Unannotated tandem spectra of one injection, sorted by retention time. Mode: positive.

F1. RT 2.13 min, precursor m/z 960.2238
strong (>30%): 339.184 341.199 644.012
medium (5-30%): 340.192 357.192 622.033 645.016
weak (<5%): 226.939 343.219 358.199

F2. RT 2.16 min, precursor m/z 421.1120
strong (>30%): 280.134 303.207 322.159 339.186 341.183
medium (5-30%): 277.134 282.131 340.189 362.062 421.108

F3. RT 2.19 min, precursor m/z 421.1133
strong (>30%): 238.083 280.133 303.207 322.160 339.184
medium (5-30%): 277.135 282.130 304.208 341.183 421.116

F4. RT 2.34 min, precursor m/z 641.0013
strong (>30%): 602.022 603.024
medium (5-30%): 325.145 325.202 398.849 538.006 622.021

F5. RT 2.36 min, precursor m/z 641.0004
strong (>30%): 602.026
medium (5-30%): 158.945 211.972 325.201 327.159 327.233 339.182 366.890 603.011 622.029

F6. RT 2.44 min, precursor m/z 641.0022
strong (>30%): 602.020
medium (5-30%): 80.921 158.941 325.208 582.010 622.040

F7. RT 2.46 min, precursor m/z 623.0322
strong (>30%): 540.004 623.032
medium (5-30%): 331.944 393.963 413.971 415.966 455.982 475.990 477.985 558.016

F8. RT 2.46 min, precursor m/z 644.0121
strong (>30%): 644.010
medium (5-30%): 325.200 326.208 327.213 357.168 602.022 602.102 617.972 622.033

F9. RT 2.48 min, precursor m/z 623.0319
strong (>30%): 477.986 540.004 623.032
medium (5-30%): 331.945 393.964 413.970 415.966 455.983 475.990 558.015

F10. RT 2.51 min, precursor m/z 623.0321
strong (>30%): 477.985 540.004 623.032
medium (5-30%): 331.945 393.964 413.971 415.966 455.983 475.989 558.015

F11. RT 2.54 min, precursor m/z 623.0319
strong (>30%): 477.985 540.004 623.032
medium (5-30%): 331.944 393.965 413.970 415.966 455.983 475.990 558.015

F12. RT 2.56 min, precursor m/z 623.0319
strong (>30%): 477.985 540.004 623.032
medium (5-30%): 393.963 413.971 415.966 455.983 475.990 541.006 558.015

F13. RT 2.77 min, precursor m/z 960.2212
strong (>30%): 339.182 341.201 644.011
medium (5-30%): 340.187 342.200 357.194 645.008 646.010
weak (<5%): 574.304

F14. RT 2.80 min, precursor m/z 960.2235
strong (>30%): 339.183 644.013
medium (5-30%): 340.190 341.201 342.205 357.191 645.014
weak (<5%): 225.025 343.216 818.857

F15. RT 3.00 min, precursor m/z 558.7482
strong (>30%): 142.063 227.986 229.984
medium (5-30%): 114.065 120.055 230.986 255.981 308.149 326.159 356.711

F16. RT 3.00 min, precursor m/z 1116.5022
strong (>30%): 1114.501 1116.502
medium (5-30%): 439.248 500.096
weak (<5%): 142.063 308.152 326.164 498.099 1071.482 1072.473

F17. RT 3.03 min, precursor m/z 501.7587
strong (>30%): 198.049 199.090 200.047 487.756
medium (5-30%): 136.087 154.138 171.091 181.114 200.148 375.227

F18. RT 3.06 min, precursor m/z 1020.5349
strong (>30%): 1020.535
medium (5-30%): 399.205 434.174 1002.526 1003.514 1004.531
weak (<5%): 158.942 397.197 622.029 1005.525

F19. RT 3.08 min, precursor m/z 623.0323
strong (>30%): 540.004 623.032
medium (5-30%): 331.944 393.964 413.970 415.965 455.983 475.990 477.985 558.016

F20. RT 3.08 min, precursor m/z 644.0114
strong (>30%): 602.028 644.008
medium (5-30%): 341.200 582.031 603.027 622.025 640.321
weak (<5%): 254.924 393.899 585.717

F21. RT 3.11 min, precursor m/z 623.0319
strong (>30%): 477.985 540.004 623.032
medium (5-30%): 393.964 413.971 415.965 455.983 475.990 541.007 558.015

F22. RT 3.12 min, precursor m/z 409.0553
strong (>30%): 109.038 409.054
medium (5-30%): 110.043 113.033 123.055 135.056 269.101 329.127 349.034 351.032

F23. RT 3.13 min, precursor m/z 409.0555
strong (>30%): 109.038 409.054
medium (5-30%): 119.025 123.056 153.069 175.054 269.100 329.124 349.031 351.031

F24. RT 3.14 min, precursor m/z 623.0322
strong (>30%): 540.004 623.032
medium (5-30%): 393.964 413.970 415.967 455.983 475.990 477.986 541.007 558.015

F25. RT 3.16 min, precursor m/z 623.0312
strong (>30%): 477.986 540.004 623.032
medium (5-30%): 331.944 393.963 413.971 415.966 455.984 475.990 558.016

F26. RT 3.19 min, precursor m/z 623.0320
strong (>30%): 477.986 540.004 623.032
medium (5-30%): 331.943 393.963 413.971 415.966 455.983 475.989 558.015

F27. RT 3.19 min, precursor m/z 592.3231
strong (>30%): 140.084 150.069 168.082
medium (5-30%): 151.072 186.094 215.103 223.128 243.095 251.124 334.166

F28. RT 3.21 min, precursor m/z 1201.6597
strong (>30%): 420.186 1183.651 1184.654
medium (5-30%): 150.069 168.081 243.097 334.167 421.191 1185.656 1201.660

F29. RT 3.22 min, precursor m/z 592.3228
strong (>30%): 140.083 150.069 168.081
medium (5-30%): 70.033 141.088 215.100 243.099 251.126 334.166 420.186

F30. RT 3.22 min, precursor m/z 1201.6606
strong (>30%): 420.186 1183.651 1184.653
medium (5-30%): 150.069 168.081 243.098 334.166 421.190 1185.654 1201.659

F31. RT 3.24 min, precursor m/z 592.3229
strong (>30%): 140.084 150.069 168.081 301.064
medium (5-30%): 169.086 215.100 251.126 302.070 313.165 334.170

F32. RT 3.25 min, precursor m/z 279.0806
strong (>30%): 201.028 219.040 279.080
medium (5-30%): 173.031 202.031 220.043 250.204
weak (<5%): 84.930 128.120 251.207

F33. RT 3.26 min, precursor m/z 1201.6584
strong (>30%): 420.187 1183.650 1184.655
medium (5-30%): 150.068 168.081 334.170 421.186 451.252 1185.658 1201.660

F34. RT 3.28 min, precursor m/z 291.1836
strong (>30%): 111.054 123.055 151.052 189.107 207.119
medium (5-30%): 115.934 119.061 135.057 136.952 149.075

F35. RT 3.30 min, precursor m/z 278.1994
strong (>30%): 123.055 150.070 250.201
medium (5-30%): 105.043 138.070 166.141 176.127 194.134 201.029 251.206

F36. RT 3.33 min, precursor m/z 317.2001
strong (>30%): 105.043 107.059 109.074 119.058 133.077 145.078 157.080 161.075 197.116 301.203

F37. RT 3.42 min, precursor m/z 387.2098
strong (>30%): 180.095 387.209
medium (5-30%): 151.089 179.088 181.099
weak (<5%): 105.044 136.950 177.112 385.190 385.221

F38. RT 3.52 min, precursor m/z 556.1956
strong (>30%): 227.986 229.986 386.028 556.195
medium (5-30%): 355.152 388.028 545.236 546.197 546.689 547.196

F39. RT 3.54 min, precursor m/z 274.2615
strong (>30%): 274.260
medium (5-30%): 88.044 102.063 106.059 152.927 256.250
weak (<5%): 99.958 136.950 206.963 257.256

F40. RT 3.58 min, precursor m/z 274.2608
strong (>30%): 274.261
medium (5-30%): 88.046 102.064 106.061 256.248
weak (<5%): 70.034 84.933 99.959 154.960 230.232

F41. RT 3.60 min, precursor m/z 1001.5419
strong (>30%): 168.081 334.166 420.186 447.255
medium (5-30%): 140.084 243.098 251.125 335.169 448.258 983.532

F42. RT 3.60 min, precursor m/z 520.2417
strong (>30%): 150.070 308.119 520.242
medium (5-30%): 299.127 309.120 359.161 461.701 462.204 511.235 511.738

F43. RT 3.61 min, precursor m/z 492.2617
strong (>30%): 140.084 150.069 168.081
medium (5-30%): 170.076 215.099 251.125 252.158 280.152 334.166 392.219

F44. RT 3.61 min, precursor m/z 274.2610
strong (>30%): 274.261
medium (5-30%): 84.931 106.059 256.247
weak (<5%): 95.059 102.063 107.059 192.898 194.913 209.174

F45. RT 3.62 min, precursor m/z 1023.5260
strong (>30%): 1023.523
medium (5-30%): 150.069 354.193 420.184
weak (<5%): 243.099 268.118 336.180 421.189 467.285 1005.512

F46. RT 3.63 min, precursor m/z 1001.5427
strong (>30%): 168.081 334.167 420.186 447.255
medium (5-30%): 140.083 243.097 251.125 335.170 448.257 983.534

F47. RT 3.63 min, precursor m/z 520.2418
strong (>30%): 150.070 308.118 520.241
medium (5-30%): 359.161 359.663 382.164 461.699 462.205 511.238 511.743

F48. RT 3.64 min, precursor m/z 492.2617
strong (>30%): 140.083 150.070 158.061 168.082 170.076 418.289 477.363
medium (5-30%): 116.044 252.154 478.365

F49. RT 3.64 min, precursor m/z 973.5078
strong (>30%): 243.097 419.224 420.183
medium (5-30%): 150.069 209.111 215.097 253.139 386.200 421.185 955.493

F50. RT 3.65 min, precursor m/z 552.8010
strong (>30%): 140.084 150.069 168.081 181.114 417.206 436.239
medium (5-30%): 136.088 209.110 251.125 334.166

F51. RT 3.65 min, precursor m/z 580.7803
strong (>30%): 488.225 488.727 580.780
medium (5-30%): 140.084 150.068 274.131 429.681 479.219 489.228
weak (<5%): 489.730

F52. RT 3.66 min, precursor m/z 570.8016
strong (>30%): 140.047 140.083 150.069 168.081 306.134
medium (5-30%): 112.050 170.076 186.093 215.101 334.168

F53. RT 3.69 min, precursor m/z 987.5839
strong (>30%): 209.111 336.182 354.193 386.201 467.282
medium (5-30%): 150.069 387.204 800.462 969.569 970.578

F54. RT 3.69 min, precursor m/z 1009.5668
strong (>30%): 1009.565
medium (5-30%): 243.099 420.186 421.189
weak (<5%): 150.068 151.072 215.101 268.115 454.152 965.540

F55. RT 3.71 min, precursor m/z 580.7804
strong (>30%): 488.225 488.727 580.781
medium (5-30%): 150.069 274.131 429.684 479.220 489.229
weak (<5%): 140.084 489.729

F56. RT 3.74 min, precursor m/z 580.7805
strong (>30%): 488.225 488.727 580.780
medium (5-30%): 140.084 150.069 168.081 274.131 429.685 479.220 489.228

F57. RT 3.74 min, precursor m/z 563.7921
strong (>30%): 140.084 150.069 168.081 181.114 417.208
medium (5-30%): 136.089 209.112 251.124 334.167 436.239

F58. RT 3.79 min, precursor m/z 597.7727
strong (>30%): 505.218 505.720 597.773
medium (5-30%): 150.069 308.118 446.677 496.212 506.221
weak (<5%): 496.714 506.722

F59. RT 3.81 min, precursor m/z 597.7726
strong (>30%): 505.218 505.720 597.774
medium (5-30%): 150.069 308.117 446.677 496.213 506.221
weak (<5%): 447.179 506.722

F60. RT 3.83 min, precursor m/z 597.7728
strong (>30%): 505.218 505.720 597.773
medium (5-30%): 150.069 308.117 446.677 496.212 506.221
weak (<5%): 447.178 506.722

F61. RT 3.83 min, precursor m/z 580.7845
strong (>30%): 140.084 150.069 168.081 215.101 417.207
medium (5-30%): 170.076 243.098 251.125 334.167 436.238

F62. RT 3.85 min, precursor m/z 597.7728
strong (>30%): 505.218 505.719 597.772
medium (5-30%): 150.069 308.118 446.677 496.213 506.221 506.723
weak (<5%): 447.179

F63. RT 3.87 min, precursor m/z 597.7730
strong (>30%): 505.218 505.720 597.772
medium (5-30%): 150.069 308.117 446.676 447.177 496.212 506.221
weak (<5%): 496.714

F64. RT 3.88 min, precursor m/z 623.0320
strong (>30%): 477.986 540.004 623.032
medium (5-30%): 331.944 393.963 413.971 415.966 455.984 475.990 558.014

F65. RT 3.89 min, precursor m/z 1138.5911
strong (>30%): 168.081 334.167 436.239
medium (5-30%): 140.084 223.129 251.124 417.210 420.186 437.241 602.318

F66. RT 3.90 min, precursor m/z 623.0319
strong (>30%): 477.986 540.004 623.032
medium (5-30%): 393.963 413.971 415.966 455.982 475.990 541.007 558.015

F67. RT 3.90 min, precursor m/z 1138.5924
strong (>30%): 168.081 334.166 420.186 436.238 602.318
medium (5-30%): 140.084 223.128 251.125 408.242 437.242

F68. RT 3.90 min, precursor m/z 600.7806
strong (>30%): 505.218 505.719
medium (5-30%): 150.069 308.118 446.676 506.220 597.771 598.274 598.776 600.781

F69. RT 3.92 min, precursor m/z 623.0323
strong (>30%): 477.985 540.004 623.032
medium (5-30%): 393.964 413.970 415.967 455.983 475.990 541.008 558.016

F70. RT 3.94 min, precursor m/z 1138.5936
strong (>30%): 168.081 420.185 436.239
medium (5-30%): 140.084 223.128 243.098 334.168 437.243 602.319 1138.586

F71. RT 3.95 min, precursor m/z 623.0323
strong (>30%): 477.985 540.005 623.032
medium (5-30%): 331.944 393.964 413.972 415.967 455.983 475.990 558.015

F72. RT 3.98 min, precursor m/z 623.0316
strong (>30%): 540.004 623.031
medium (5-30%): 393.963 413.970 415.966 455.983 475.990 477.985 541.006 558.015

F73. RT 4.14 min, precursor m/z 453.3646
strong (>30%): 210.168 227.195
medium (5-30%): 140.048 148.992 163.127 211.170 228.203 417.351 418.326
weak (<5%): 181.140

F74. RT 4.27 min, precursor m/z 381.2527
strong (>30%): 171.041 381.253
medium (5-30%): 160.903 173.060 188.899 206.912 222.881 280.929 339.183 340.184

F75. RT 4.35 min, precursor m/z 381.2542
strong (>30%): 381.250
medium (5-30%): 188.898 214.903 224.918 288.950 339.181 340.189 340.892 358.200

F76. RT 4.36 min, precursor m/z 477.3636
strong (>30%): 250.164 477.365
medium (5-30%): 251.168
weak (<5%): 157.062 266.912 400.177

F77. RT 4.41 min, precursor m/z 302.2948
strong (>30%): 302.293
medium (5-30%): 106.059 284.283
weak (<5%): 102.063 105.042 107.062 145.076 157.080 161.075 285.287

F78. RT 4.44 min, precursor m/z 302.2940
strong (>30%): 302.292
medium (5-30%): 88.047 106.060 148.989 284.283
weak (<5%): 91.026 93.041 117.042 131.061 157.079

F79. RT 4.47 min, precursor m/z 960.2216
strong (>30%): 644.011
medium (5-30%): 168.921 339.188 341.195 342.206 343.175 357.196 414.891 622.036 645.020

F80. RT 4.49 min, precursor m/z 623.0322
strong (>30%): 477.985 540.004 623.032
medium (5-30%): 331.944 393.964 413.971 415.968 455.984 475.990 558.015

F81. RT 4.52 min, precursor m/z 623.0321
strong (>30%): 477.985 540.004 623.032
medium (5-30%): 331.945 393.963 413.970 415.967 455.983 475.990 558.015

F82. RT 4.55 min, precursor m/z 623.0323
strong (>30%): 477.985 540.004 623.032
medium (5-30%): 331.943 393.964 413.971 415.967 455.983 475.989 558.016

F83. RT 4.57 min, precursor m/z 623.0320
strong (>30%): 477.986 540.004 623.032
medium (5-30%): 331.943 393.964 413.971 415.966 455.982 475.989 558.015

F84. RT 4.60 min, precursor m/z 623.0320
strong (>30%): 540.004 623.032
medium (5-30%): 331.943 393.963 413.972 415.965 455.983 475.989 477.986 558.015

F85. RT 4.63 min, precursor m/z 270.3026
strong (>30%): 270.302
medium (5-30%): 102.100 186.203
weak (<5%): 98.959 100.084 148.989 184.186 187.206 188.897 226.235

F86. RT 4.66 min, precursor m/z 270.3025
strong (>30%): 186.202 270.302
weak (<5%): 85.073 102.100 136.951 148.990 157.078 171.091 184.189 187.207

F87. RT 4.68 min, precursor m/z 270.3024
strong (>30%): 270.302
medium (5-30%): 186.202
weak (<5%): 84.933 97.968 98.956 102.100 174.880 184.188 187.208 198.891

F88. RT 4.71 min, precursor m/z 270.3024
strong (>30%): 270.303
medium (5-30%): 186.202
weak (<5%): 84.929 85.072 97.962 102.099 136.952 187.206 213.149 226.236

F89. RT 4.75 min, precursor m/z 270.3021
strong (>30%): 270.302
medium (5-30%): 186.203 187.207
weak (<5%): 102.101 130.975 131.060 154.966 158.987 196.894 226.239

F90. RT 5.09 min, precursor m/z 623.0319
strong (>30%): 477.986 540.004 623.032
medium (5-30%): 331.943 393.964 413.971 415.966 455.983 475.989 558.015

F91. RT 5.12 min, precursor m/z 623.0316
strong (>30%): 477.985 540.004 623.032
medium (5-30%): 331.944 393.964 413.970 455.982 475.989 541.007 558.015

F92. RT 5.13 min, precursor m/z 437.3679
strong (>30%): 384.320 385.303 402.331 403.316
medium (5-30%): 95.058 109.074 121.076 367.291 386.308 404.317

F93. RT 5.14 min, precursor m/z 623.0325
strong (>30%): 540.004 623.032
medium (5-30%): 331.945 393.963 413.971 415.966 455.984 475.990 477.986 558.015

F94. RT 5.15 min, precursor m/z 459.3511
strong (>30%): 459.352
weak (<5%): 136.892 171.015 194.915 370.894

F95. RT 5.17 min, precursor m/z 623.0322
strong (>30%): 477.985 540.004 623.032
medium (5-30%): 331.944 393.963 413.971 415.967 455.983 475.990 558.016

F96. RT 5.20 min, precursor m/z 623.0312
strong (>30%): 477.985 540.004 623.031
medium (5-30%): 393.963 413.971 415.966 455.982 475.989 541.006 558.015

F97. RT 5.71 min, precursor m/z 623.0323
strong (>30%): 477.985 540.004 623.032
medium (5-30%): 331.944 393.965 413.972 415.966 455.983 475.989 558.014

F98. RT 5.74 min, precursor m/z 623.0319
strong (>30%): 477.985 540.004 623.032
medium (5-30%): 393.964 413.970 415.965 455.983 475.989 541.006 558.015

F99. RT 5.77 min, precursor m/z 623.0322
strong (>30%): 477.986 540.004 623.031
medium (5-30%): 331.945 393.964 413.970 415.966 455.982 475.989 558.016

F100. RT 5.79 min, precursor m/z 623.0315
strong (>30%): 477.985 540.004 623.031
medium (5-30%): 393.963 413.969 415.967 455.982 475.989 541.007 558.015

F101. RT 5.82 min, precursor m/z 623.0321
strong (>30%): 477.987 540.004 623.032
medium (5-30%): 331.944 393.963 413.971 415.966 455.983 475.991 558.015

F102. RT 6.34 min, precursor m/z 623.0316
strong (>30%): 477.985 540.004 623.031
medium (5-30%): 331.943 393.964 413.970 415.966 455.983 475.989 558.015

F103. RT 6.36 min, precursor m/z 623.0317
strong (>30%): 477.985 540.004 623.032
medium (5-30%): 331.944 393.963 413.971 415.967 455.983 475.989 558.015

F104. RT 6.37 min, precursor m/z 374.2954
strong (>30%): 374.295
medium (5-30%): 93.043 95.056 100.946 167.982 236.914 289.970 310.971 331.940 355.952

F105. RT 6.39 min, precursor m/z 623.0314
strong (>30%): 477.986 540.004 623.031
medium (5-30%): 331.944 393.963 413.971 415.967 455.983 475.990 558.016

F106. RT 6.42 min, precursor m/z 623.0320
strong (>30%): 477.985 540.004 623.032
medium (5-30%): 331.945 393.964 413.970 415.965 455.983 475.990 558.015

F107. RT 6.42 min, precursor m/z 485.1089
strong (>30%): 485.108

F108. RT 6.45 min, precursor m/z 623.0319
strong (>30%): 540.004 623.032
medium (5-30%): 331.944 393.964 413.970 415.967 455.983 475.991 477.985 558.015

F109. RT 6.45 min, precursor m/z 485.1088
strong (>30%): 485.109
weak (<5%): 81.041 278.893

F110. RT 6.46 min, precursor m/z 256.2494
strong (>30%): 256.250
medium (5-30%): 102.063
weak (<5%): 88.047 130.100 137.039 240.229

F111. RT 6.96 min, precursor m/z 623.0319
strong (>30%): 477.985 540.004 623.031
medium (5-30%): 393.964 413.971 415.966 455.982 475.990 541.007 558.014

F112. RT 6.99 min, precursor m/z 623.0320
strong (>30%): 540.004 623.032
medium (5-30%): 331.946 393.964 413.971 415.966 455.983 475.990 477.985 558.014

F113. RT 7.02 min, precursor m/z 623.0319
strong (>30%): 540.004 623.032
medium (5-30%): 393.964 413.970 415.967 455.983 475.990 477.985 541.007 558.014

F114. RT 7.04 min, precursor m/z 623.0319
strong (>30%): 477.986 540.004 623.032
medium (5-30%): 331.945 393.963 413.971 415.966 455.984 475.990 558.014

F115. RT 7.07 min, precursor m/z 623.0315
strong (>30%): 477.985 540.004 623.032
medium (5-30%): 331.943 393.963 413.970 415.966 455.982 475.991 558.016

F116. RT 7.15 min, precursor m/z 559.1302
strong (>30%): 559.128
weak (<5%): 90.949 158.945 185.869 216.904 220.921 226.935 238.918 288.835 377.178

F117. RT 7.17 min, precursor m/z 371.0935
strong (>30%): 73.015 266.985 268.966 281.039 284.998 299.048
medium (5-30%): 91.027 283.018 285.996 286.999

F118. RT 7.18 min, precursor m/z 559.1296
strong (>30%): 559.130
weak (<5%): 223.049 225.047 286.996 358.058

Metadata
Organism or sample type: Cyanobacteria
Acquired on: maXis
Study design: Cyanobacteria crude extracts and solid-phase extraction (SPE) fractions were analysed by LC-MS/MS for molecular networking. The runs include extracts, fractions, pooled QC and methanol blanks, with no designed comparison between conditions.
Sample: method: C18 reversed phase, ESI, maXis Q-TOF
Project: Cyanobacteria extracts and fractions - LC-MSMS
